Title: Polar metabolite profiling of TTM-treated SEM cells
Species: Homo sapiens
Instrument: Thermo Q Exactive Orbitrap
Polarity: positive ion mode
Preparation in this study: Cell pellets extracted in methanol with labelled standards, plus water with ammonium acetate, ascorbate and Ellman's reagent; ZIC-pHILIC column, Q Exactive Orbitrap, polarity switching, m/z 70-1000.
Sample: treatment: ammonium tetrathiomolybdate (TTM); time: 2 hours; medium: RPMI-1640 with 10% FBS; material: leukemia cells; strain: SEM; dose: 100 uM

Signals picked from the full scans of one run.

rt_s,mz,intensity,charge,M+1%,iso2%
294,172.097,8.9e5,-,-,-
294,244.082,8.3e5,-,-,-
294,170.045,6.9e5,-,-,-
294,240.087,6.8e5,-,-,-
294,180.066,6.4e5,-,-,-
294,199.072,5.8e5,-,-,-
294,256.083,5.6e5,-,-,-
294,272.077,4.7e5,-,-,-
294,199.108,4.6e5,-,-,-
294,255.098,4.1e5,-,-,-
294,146.981,3.7e5,-,-,-
294,268.082,3.7e5,-,-,-
294,345.088,3.7e5,-,-,-
294,290.088,3.3e5,-,-,-
294,212.104,3.2e5,-,-,-
294,260.077,3.1e5,-,-,-
294,273.061,3.0e5,-,-,-
294,331.114,3.0e5,-,-,-
294,297.109,3.0e5,-,-,-
294,185.101,2.7e5,-,-,-
294,187.097,2.7e5,-,-,-
294,185.084,2.6e5,-,-,-
294,186.089,2.5e5,-,-,-
294,182.082,2.4e5,-,-,-
294,237.087,2.2e5,-,-,-
294,168.012,2.1e5,-,-,-
294,253.082,1.7e5,-,-,-
294,312.108,1.7e5,-,-,-
294,310.093,1.7e5,-,-,-
294,208.061,1.7e5,-,-,-
294,247.093,1.6e5,-,-,-
294,296.077,1.6e5,-,-,-
294,208.109,1.5e5,-,-,-
294,142.070,1.5e5,-,-,-
294,333.130,1.4e5,-,-,-
294,303.072,1.4e5,-,-,-
294,121.069,1.2e5,-,-,-
294,249.088,1.2e5,-,-,-
294,321.109,9.7e4,-,-,-
295,170.082,5.5e5,-,-,-
295,869.947,4.2e5,1,46,33
295,266.066,2.4e5,-,-,-
295,121.040,2.0e5,-,-,-
295,295.093,1.9e5,-,-,-
295,305.087,1.6e5,-,-,-
295,211.089,1.1e5,-,-,-
296,173.084,8.3e5,-,-,-
296,195.077,3.9e5,-,-,-
296,175.100,2.4e5,-,-,-
296,222.077,2.0e5,-,-,-
296,227.067,1.5e5,-,-,-
296,271.082,1.4e5,-,-,-
297,325.104,2.7e5,-,-,-
297,327.119,2.5e5,-,-,-
297,302.124,1.8e5,-,-,-
297,173.078,1.6e5,-,-,-
297,237.124,1.6e5,-,-,-
297,271.039,1.6e5,-,-,-
297,193.061,1.2e5,-,-,-
298,95.061,6.3e5,-,-,-
298,245.066,5.3e5,-,-,-
298,238.071,2.6e5,-,-,-
298,362.109,2.3e5,-,-,-
298,126.079,2.0e5,-,-,-
298,343.114,1.7e5,-,-,-
298,320.098,1.7e5,-,-,-
298,123.092,1.6e5,-,-,-
298,190.050,1.5e5,-,-,-
298,317.087,1.5e5,-,-,-
298,140.080,1.5e5,-,-,-
298,290.124,1.3e5,-,-,-
298,339.120,1.2e5,-,-,-
299,160.061,7.4e5,-,-,-
299,108.068,5.1e5,-,-,-
299,242.066,4.0e5,-,-,-
299,213.124,3.2e5,-,-,-
299,319.021,3.1e5,-,-,-
299,316.103,3.1e5,-,-,-
299,364.991,3.0e5,-,-,-
299,298.092,2.9e5,-,-,-
299,211.072,2.8e5,-,-,-
299,358.142,2.5e5,-,-,-
299,492.987,2.5e5,-,-,-
299,186.089,2.4e5,-,-,-
299,148.061,2.0e5,-,-,-
299,350.108,1.8e5,-,-,-
299,288.083,1.8e5,-,-,-
299,223.108,1.7e5,-,-,-
299,374.109,1.7e5,-,-,-
299,367.006,1.7e5,-,-,-
299,382.071,1.5e5,-,-,-
299,194.082,1.4e5,-,-,-
299,452.396,9.8e4,-,-,-
301,196.061,6.6e5,-,-,-
301,234.145,6.4e5,-,-,-
301,109.076,3.8e5,-,-,-
301,329.115,3.8e5,-,-,-
301,154.098,3.2e5,-,-,-
301,301.120,2.8e5,-,-,-
301,233.085,2.3e5,-,-,-
301,158.045,2.3e5,-,-,-
301,367.060,1.6e5,-,-,-
301,309.108,1.6e5,-,-,-
301,287.077,1.5e5,-,-,-
301,152.035,1.2e5,-,-,-
301,512.417,1.2e5,-,-,-
301,227.140,1.1e5,-,-,-
302,232.155,8.6e5,-,-,-
302,173.099,7.2e5,-,-,-
302,103.039,6.2e5,-,-,-
302,173.103,4.0e5,-,-,-
302,287.088,2.9e5,-,-,-
302,330.119,2.6e5,-,-,-
302,152.071,2.4e5,-,-,-
302,330.083,2.4e5,-,-,-
302,357.111,2.3e5,-,-,-
302,323.088,2.0e5,-,-,-
302,242.103,1.9e5,-,-,-
302,158.191,1.9e5,-,-,-
302,144.102,1.8e5,-,-,-
302,288.072,1.5e5,-,-,-
302,224.092,1.5e5,-,-,-
302,218.066,1.4e5,-,-,-
302,342.083,1.3e5,-,-,-
303,99.056,9.4e5,-,-,-
303,336.024,8.2e5,-,-,-
303,114.055,6.0e5,-,-,-
303,217.082,1.8e5,-,-,-
303,358.114,1.7e5,-,-,-
303,181.061,1.5e5,-,-,-
303,169.069,1.4e5,-,-,-
304,134.082,7.4e5,-,-,-
304,252.087,4.4e5,-,-,-
304,147.092,2.7e5,-,-,-
304,341.116,2.4e5,-,-,-
304,173.105,2.1e5,-,-,-
304,496.940,1.9e5,-,-,-
304,82.053,1.8e5,-,-,-
304,400.245,1.8e5,-,-,-
304,413.023,1.5e5,-,-,-
304,436.933,1.3e5,-,-,-
304,340.103,1.2e5,-,-,-
305,226.071,3.6e5,-,-,-
305,267.098,2.3e5,-,-,-
305,142.062,1.4e5,-,-,-
306,315.083,5.1e5,-,-,-
306,309.228,4.7e5,-,-,-
306,344.098,3.9e5,-,-,-
306,124.040,3.9e5,-,-,-
306,410.942,2.7e5,-,-,-
306,134.106,1.7e5,-,-,-
306,133.099,1.7e5,-,-,-
306,240.098,1.6e5,-,-,-
306,140.082,1.5e5,-,-,-
306,746.608,1.5e5,-,-,-
306,252.107,1.4e5,-,-,-
306,113.043,1.3e5,-,-,-
307,87.044,3.0e5,-,-,-
307,151.097,3.0e5,-,-,-
307,197.045,3.0e5,-,-,-
307,346.150,2.9e5,-,-,-
307,193.134,2.1e5,-,-,-
307,313.176,2.0e5,-,-,-
307,528.076,1.9e5,-,-,-
307,251.069,1.8e5,-,-,-
307,306.167,1.8e5,-,-,-
307,762.595,1.7e5,-,-,-
307,680.481,1.5e5,-,-,-
307,758.571,1.4e5,-,-,-
307,173.129,1.2e5,-,-,-
309,212.056,5.4e5,-,-,-
309,326.088,2.1e5,-,-,-
309,217.098,2.0e5,-,-,-
309,294.055,1.6e5,-,-,-
309,249.088,1.4e5,-,-,-
309,790.623,1.3e5,-,-,-
310,138.116,9.8e5,-,-,-
310,477.951,7.0e5,-,-,-
310,144.066,6.5e5,-,-,-
310,190.072,5.6e5,-,-,-
310,187.061,4.7e5,-,-,-
310,448.978,4.1e5,-,-,-
310,567.065,4.1e5,-,-,-
310,184.109,3.0e5,-,-,-
310,244.191,2.7e5,-,-,-
310,132.097,2.5e5,-,-,-
310,185.084,2.0e5,-,-,-
310,192.066,1.8e5,-,-,-
310,229.119,1.8e5,-,-,-
310,74.060,1.7e5,-,-,-
310,424.364,1.6e5,-,-,-
310,109.102,1.6e5,-,-,-
310,248.077,1.6e5,-,-,-
310,774.637,1.3e5,-,-,-
311,560.048,8.6e5,-,-,-
311,87.100,5.5e5,-,-,-
311,178.072,2.0e5,-,-,-
311,380.338,2.0e5,-,-,-
311,177.066,1.7e5,-,-,-
311,101.071,1.5e5,-,-,-
